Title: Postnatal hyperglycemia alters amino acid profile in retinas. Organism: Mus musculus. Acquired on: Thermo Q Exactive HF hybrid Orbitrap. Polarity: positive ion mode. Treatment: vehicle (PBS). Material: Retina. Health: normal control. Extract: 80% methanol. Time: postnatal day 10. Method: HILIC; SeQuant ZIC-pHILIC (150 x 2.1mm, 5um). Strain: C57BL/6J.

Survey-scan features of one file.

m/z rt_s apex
258.0734 364 2.3e5
453.1872 364 9.4e4
462.2135 364 5.6e4
223.1249 364 3.6e4
98.0718 366 3.8e5
246.1695 366 1.7e5
112.0872 366 1.6e5
153.0656 366 1.1e5
97.0765 366 1.0e5
148.0426 366 9.6e4
140.0817 366 9.5e4
110.0716 366 9.2e4
101.0714 366 8.6e4
124.0395 366 8.5e4
111.0556 366 8.4e4
122.0715 366 6.8e4
419.3151 366 5.8e4
242.0327 366 5.6e4
128.0820 366 4.7e4
245.1174 366 4.5e4
212.0402 366 4.5e4
223.1070 366 4.4e4
84.0562 366 4.2e4
156.0766 366 3.6e4
314.0911 367 1.3e5
333.1085 367 4.6e4
129.0659 367 3.9e4
461.2101 368 3.2e5
264.0813 368 2.4e5
246.1138 368 1.5e5
324.0911 368 1.3e5
302.9168 368 1.2e5
247.1106 368 9.6e4
137.0587 368 8.2e4
274.1642 368 7.0e4
355.1719 368 4.1e4
180.0765 368 3.8e4
221.1799 368 3.5e4
160.0966 370 4.4e5
184.0966 370 2.8e5
346.0731 370 6.1e4
219.9390 370 4.9e4
305.9230 370 4.8e4
304.9151 370 4.8e4
169.9855 370 3.9e4
293.0738 371 1.8e5
311.1265 371 1.2e5
220.2947 371 6.1e4
272.0952 371 5.1e4
219.0796 371 4.7e4
304.0738 371 4.2e4
194.1172 371 4.2e4
242.1126 372 3.3e5
303.9247 372 1.3e5
136.0905 372 6.4e4
172.1329 372 4.0e4
158.1174 375 3.5e5
276.1259 375 2.1e5
310.1756 375 7.0e4
178.0530 376 2.9e5
74.0607 376 2.4e5
328.1386 376 7.9e4
114.0556 378 6.3e4
114.0443 379 2.3e5
333.1763 379 6.2e4
147.0843 379 3.8e4
275.0745 382 2.0e5
167.0692 382 7.1e4
188.0540 382 6.5e4
206.1021 382 6.2e4
128.9327 382 4.4e4
211.9961 383 1.5e5
168.0323 383 1.4e5
141.1133 383 1.3e5
190.0141 383 9.1e4
253.0926 383 8.4e4
226.0682 383 7.9e4
132.0114 383 4.8e4
114.1329 383 3.9e4
154.0473 383 3.9e4
176.0915 383 3.8e4
317.9392 383 3.8e4
115.0634 384 4.4e5
279.1305 384 1.8e5
218.0813 384 9.8e4
186.0758 384 8.1e4
366.1515 384 5.8e4
210.1332 384 4.2e4
187.1438 384 4.1e4
136.0481 386 4.0e5
206.0478 387 2.5e5
171.0762 387 1.7e5
126.0220 387 9.2e4
250.1280 387 6.6e4
166.0330 387 5.9e4
182.1020 387 4.3e4
340.0199 387 3.7e4
192.0862 387 3.6e4
227.1247 389 4.0e5
373.0016 389 1.1e5
